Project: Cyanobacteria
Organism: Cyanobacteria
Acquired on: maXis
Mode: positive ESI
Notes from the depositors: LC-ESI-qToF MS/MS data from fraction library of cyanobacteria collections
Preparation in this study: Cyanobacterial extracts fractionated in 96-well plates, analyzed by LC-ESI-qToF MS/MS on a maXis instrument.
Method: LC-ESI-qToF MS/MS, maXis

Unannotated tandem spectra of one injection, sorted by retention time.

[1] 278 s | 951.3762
153.0557:38
237.0357:114
295.1718:33
423.2441:61
424.2501:46
441.2531:33
442.2659:35
445.0139:31
457.2699:33
461.3296:32
463.2465:125
463.2754:64
464.3089:32
465.2560:42
465.2919:62
467.2744:232
467.4011:33
468.2823:58
497.2868:37
499.3126:31
507.2751:37
509.2502:72
511.2674:1000
512.2689:384
513.2717:169
533.2600:40
601.2968:39
790.7723:32

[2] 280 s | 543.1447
110.9735:39
143.0839:38
166.0854:38
167.0356:39
191.1416:44
201.1676:47
219.1958:38
243.1762:42
257.2311:46
259.2327:39
269.0191:57
273.2245:38
344.0663:40
395.0873:42
439.2511:43
463.2803:1000
464.2375:53
464.2820:314
465.2823:139
480.4867:44
481.2502:64
482.2940:63
501.2449:40
513.2278:41
523.2604:52
529.3040:56
540.3021:72
541.2907:80

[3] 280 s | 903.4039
463.2454:596
463.2801:1000
464.2517:226
464.2846:240
465.2591:73
465.2934:117
465.4583:40
481.2881:47

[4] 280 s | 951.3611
233.0384:33
234.0297:34
237.0327:161
240.9843:35
255.2150:41
423.2507:37
441.2607:51
442.2599:33
449.2757:49
461.9405:33
463.2397:102
464.2458:83
467.2744:141
467.3404:38
468.2861:38
507.2639:86
507.3056:44
509.2549:35
509.2808:82
510.2914:81
511.2648:1000
512.2096:33
512.2693:284
513.2747:164
516.2706:33
525.2247:35
529.2791:37
712.4414:39

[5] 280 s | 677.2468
143.1006:310
147.1153:829
165.1278:349
177.1228:326
206.0196:434
208.1270:326
222.1575:333
223.0898:372
223.1135:387
236.1256:341
257.2279:326
259.0790:356
347.1217:418
349.0930:349
359.2332:341
423.2453:403
441.2563:380
457.2950:380
463.2329:372
463.2672:481
481.2808:356
487.2050:341
494.7044:364
497.2201:341
515.3218:1000
516.3098:659
640.2281:387
645.2879:333

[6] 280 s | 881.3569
167.0331:203
168.0336:41
195.0631:42
201.1620:46
219.1740:30
235.0957:74
257.2252:81
258.2345:38
273.2192:66
275.2371:116
276.2382:62
342.1719:30
359.2174:55
360.2165:35
405.2691:55
423.2513:100
424.2584:43
441.2628:1000
442.2628:220
443.2763:89
445.2425:32
463.2451:39
463.2756:45
511.2643:32
543.2401:61

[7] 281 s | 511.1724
164.9693:66
191.1030:66
207.1063:66
237.0365:1000
273.2213:171
275.2303:73
284.1423:66
379.2007:72
409.2202:74
423.2469:77
431.2210:67
441.2657:137
441.2956:73
451.2446:74
467.2753:546
468.1450:66
468.2824:160
469.2841:100
471.2684:159
472.2795:134
472.3102:100
479.2396:79
480.2447:82
490.3188:110
491.2451:82
506.2645:70
508.2704:99
509.2831:242

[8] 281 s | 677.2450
147.1129:322
149.1325:309
161.1302:752
164.1499:329
167.0390:376
191.1085:302
205.1608:416
217.2029:389
223.1551:322
259.1942:329
275.1287:342
311.0922:315
429.2718:322
451.2685:302
459.2330:302
460.2293:322
460.7367:584
461.2436:302
461.7308:315
497.2156:664
515.2203:329
515.3215:1000
517.3199:309
594.2178:342
627.2546:356
636.1965:436
647.2909:315
673.9139:309

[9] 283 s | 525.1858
167.0615:317
201.1650:302
206.9949:445
207.1094:286
221.0795:371
243.0276:275
251.0544:519
272.2061:302
273.2161:609
274.2354:360
367.1169:328
378.1944:307
409.2488:296
431.6957:291
442.2646:307
455.2256:381
460.2315:296
463.2454:677
463.2842:995
464.2852:640
465.2500:312
479.2096:667
481.2800:286
483.2719:460
505.2612:317
505.2937:344
522.2777:524
523.3011:1000

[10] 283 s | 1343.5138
306.1673:38
366.0235:37
400.9908:36
460.7400:50
461.9281:41
463.2450:1000
464.2483:298
464.2904:46
465.2458:94
466.2675:39
467.2827:37
505.1689:40
543.2252:42
607.0780:36
645.0864:38
680.3687:89
680.8729:68
681.3632:45
773.3723:37
849.0724:41
897.4307:42
903.3057:45
903.5062:526
904.5072:182
905.5138:73
906.5211:73
1173.1183:42
1183.0759:44

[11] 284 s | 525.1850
137.1513:163
152.0824:153
187.0784:174
215.1815:163
249.0416:231
251.0480:387
263.1755:161
295.1318:256
333.1412:169
346.1772:155
354.0928:207
460.2274:166
463.2529:346
464.2787:204
465.2317:172
465.2650:223
481.2577:417
483.2289:218
483.3085:297
485.2441:161
487.2318:169
494.2480:172
497.2141:185
504.2549:212
506.2605:180
507.2708:231
522.2648:376
523.2988:1000

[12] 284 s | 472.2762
119.0883:418
133.1051:435
139.0758:426
149.1326:522
165.0589:505
167.0383:444
177.1564:426
189.1671:461
190.1334:487
201.1662:487
209.0151:531
215.0735:548
218.1367:426
225.0020:496
232.2161:513
257.1962:444
258.2394:452
273.2202:626
306.1010:470
337.0824:470
347.2665:426
397.2341:800
441.3193:470
445.2447:583
453.3043:722
455.2810:1000
455.3188:800
458.2681:444

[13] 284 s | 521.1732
160.1242:323
167.0319:439
175.0792:354
185.1348:481
191.1472:317
227.0901:873
228.0957:392
256.2109:370
257.2249:392
271.2024:428
275.0927:381
364.1414:423
379.2165:344
441.2626:1000
441.3134:376
453.2238:444
463.2396:481
463.2787:360
478.2660:370
479.2592:370
481.2574:561
481.2666:534
485.2337:392
501.3143:471
502.3163:376
503.2579:529
519.3062:317
519.3198:402

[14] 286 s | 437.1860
94.0973:79
119.0838:76
133.0644:79
137.1301:81
139.1132:81
147.1136:182
165.0208:81
167.0330:1000
169.0508:87
183.0316:77
195.0622:126
209.0796:155
215.1791:84
219.0572:98
227.1768:89
231.1770:84
233.0809:77
249.1101:81
257.2247:201
273.2153:351
275.2363:298
279.1666:76
289.1414:81
332.2444:93
389.1886:82
421.2498:77
423.2484:248
435.2412:122

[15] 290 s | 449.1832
150.0649:166
156.0962:190
163.1092:159
173.0215:1000
191.0291:252
199.1467:163
222.0927:204
227.1383:284
239.1411:166
241.1238:197
249.1173:180
251.1628:156
257.2252:190
265.0869:176
291.2300:204
294.1132:170
299.9085:166
307.1257:156
311.1595:173
313.2056:170
394.1788:208
403.1016:190
411.2501:187
413.2922:291
418.2788:270
429.2632:298
432.2729:166
447.2481:270

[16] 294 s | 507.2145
163.0810:314
171.1105:408
173.1363:282
187.0865:300
191.1086:258
215.0734:258
233.0750:362
234.0846:258
255.2108:305
258.2278:324
295.1566:333
328.1337:263
347.1552:268
393.2150:268
409.2043:291
418.7504:277
423.2477:465
452.2922:263
457.2568:390
463.2671:268
464.2796:253
467.2744:1000
469.2901:263
482.3073:258
486.2043:253
489.2904:291
490.2684:314
505.2688:413

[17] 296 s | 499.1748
119.0861:54
166.0547:60
177.0880:52
179.0320:78
189.0910:133
191.1856:54
227.0671:110
229.0553:61
251.1057:88
257.2280:86
273.2228:54
291.1888:98
295.1354:103
296.1328:53
301.1602:55
312.1320:54
366.0651:63
436.2549:81
452.2541:56
453.2944:71
455.2789:53
457.2461:75
467.2745:69
469.0842:58
479.2643:96
480.2799:75
483.2870:58
497.2856:1000

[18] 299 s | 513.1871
193.0096:122
221.0400:35
237.0468:41
239.0522:32
343.1479:34
423.2728:30
441.2553:30
467.2752:1000
468.2805:368
469.2848:59
471.2657:45
481.2519:32
485.2856:31
493.2627:40
495.2718:96
496.2685:46
499.3021:32
505.2655:39
510.2832:80
511.2659:475

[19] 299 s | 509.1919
137.1302:39
151.0755:70
187.1463:65
195.1763:36
199.0706:39
203.1026:35
211.1433:39
221.0365:37
235.0232:45
235.0506:36
261.0749:37
345.1967:37
348.2125:36
420.5111:36
439.1564:35
439.2547:35
451.2831:36
465.2980:49
467.2738:1000
468.2769:174
469.2890:82
489.2753:57
490.2795:47
493.2836:59
495.2645:65
498.2513:40
507.2669:63
507.2996:52

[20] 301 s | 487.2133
109.1008:173
119.0861:129
149.1329:208
151.0753:217
159.1170:133
161.1313:139
167.0332:139
175.1476:150
179.0697:119
197.0802:507
215.0542:434
257.2257:154
273.2215:159
275.2349:188
276.2383:247
287.2337:148
425.3036:140
427.3206:142
428.3174:122
435.2925:147
453.2963:436
454.2988:203
455.2732:209
457.2551:291
458.2556:170
471.3092:1000
472.3091:387
473.2902:491

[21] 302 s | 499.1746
95.0533:322
122.1102:357
135.0781:286
147.1177:549
165.1192:345
179.0671:462
181.0594:403
187.1436:304
189.0949:345
189.1277:292
194.9929:286
201.1662:286
209.0826:286
221.0320:304
223.0898:339
233.1579:345
273.2186:661
337.1954:316
388.2512:357
395.2166:468
408.2950:298
409.2565:398
429.2680:286
479.2818:386
481.2877:380
496.2687:339
497.1194:298
497.2709:1000

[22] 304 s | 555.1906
163.0658:117
164.1169:173
190.9986:140
251.0529:231
276.2489:137
281.0691:109
282.0620:114
293.1956:109
313.2932:155
333.1084:114
423.2700:122
453.2558:112
455.2582:112
467.3110:343
468.3327:170
481.2873:124
493.2850:190
509.2527:173
510.2661:218
511.3016:1000
512.3029:599
513.2971:185
524.2418:129
535.8346:112
552.3239:114
553.2759:292
553.2972:254
553.3072:152

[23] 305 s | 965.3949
247.0527:35
251.0510:57
423.2510:59
441.2594:64
463.2847:111
464.2927:61
481.2917:121
482.2987:62
521.2849:79
522.2886:73
522.3264:39
523.2582:31
523.3005:46
525.2796:1000
526.2850:306
527.2870:115

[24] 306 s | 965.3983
251.0550:37
423.2492:91
463.2787:85
464.2927:38
479.2399:30
481.2897:156
482.2944:45
521.2867:92
521.3160:81
522.2897:55
523.2981:38
525.2809:1000
526.2844:317
527.2843:150
528.2832:34

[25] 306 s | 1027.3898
125.0209:33
251.0501:33
423.2454:93
463.2828:35
479.2779:37
481.2908:165
482.2950:56
495.2677:56
496.2702:35
503.2993:38
523.2698:34
525.2791:1000
526.2830:303
527.2819:98

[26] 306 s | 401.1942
119.0469:299
120.0935:267
121.1018:539
123.1104:283
125.0580:283
149.1275:377
151.0779:267
162.1360:293
174.1367:299
177.0936:288
185.1325:450
186.1323:272
189.1264:304
191.1415:277
199.1547:272
201.0829:314
219.0964:293
229.1304:277
257.2226:471
258.2692:277
273.2227:665
275.2319:372
289.1719:293
315.1800:267
325.2189:314
357.1430:340
383.2584:372
399.2874:1000

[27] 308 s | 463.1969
106.0387:575
136.1160:392
149.0984:467
153.0874:350
171.1181:491
175.0789:433
175.1105:383
211.0737:342
255.1638:392
257.1734:333
257.2149:333
257.9494:442
261.1196:342
285.1559:375
295.2430:350
296.2388:358
338.1786:333
376.1880:383
389.2708:400
399.3062:392
412.0665:333
419.0553:358
421.2676:1000
442.2009:333
443.3078:592
445.2901:375
452.2747:433
461.3217:908

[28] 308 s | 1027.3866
251.0492:34
481.2866:181
482.2935:48
495.2668:58
525.2801:1000
526.2838:402
527.2852:82
529.2721:41

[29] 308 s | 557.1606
109.0928:234
141.1694:255
189.0149:406
218.0875:230
221.2152:209
239.0605:230
239.2324:506
248.0343:234
251.0927:364
255.2083:205
267.9480:226
283.0333:515
285.0240:339
286.0369:222
304.1298:230
313.2727:979
314.2769:318
318.1896:276
329.1144:352
331.2831:1000
346.0989:205
384.6599:234
513.2806:285
513.3117:393
535.7970:209
538.0746:226
538.7764:230
555.2880:816

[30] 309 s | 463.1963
93.0669:354
107.0810:638
123.1148:346
149.1324:492
159.0782:331
163.0707:369
163.1448:377
180.1037:354
189.0096:362
208.0924:338
229.0671:385
257.1416:354
319.2537:462
328.2704:454
349.1226:438
353.1270:362
373.2377:400
383.2058:338
397.2019:354
413.2631:469
421.2693:1000
423.2581:908
425.2230:338
432.2541:408
439.2843:346
447.2534:608
461.2243:546
463.2002:446
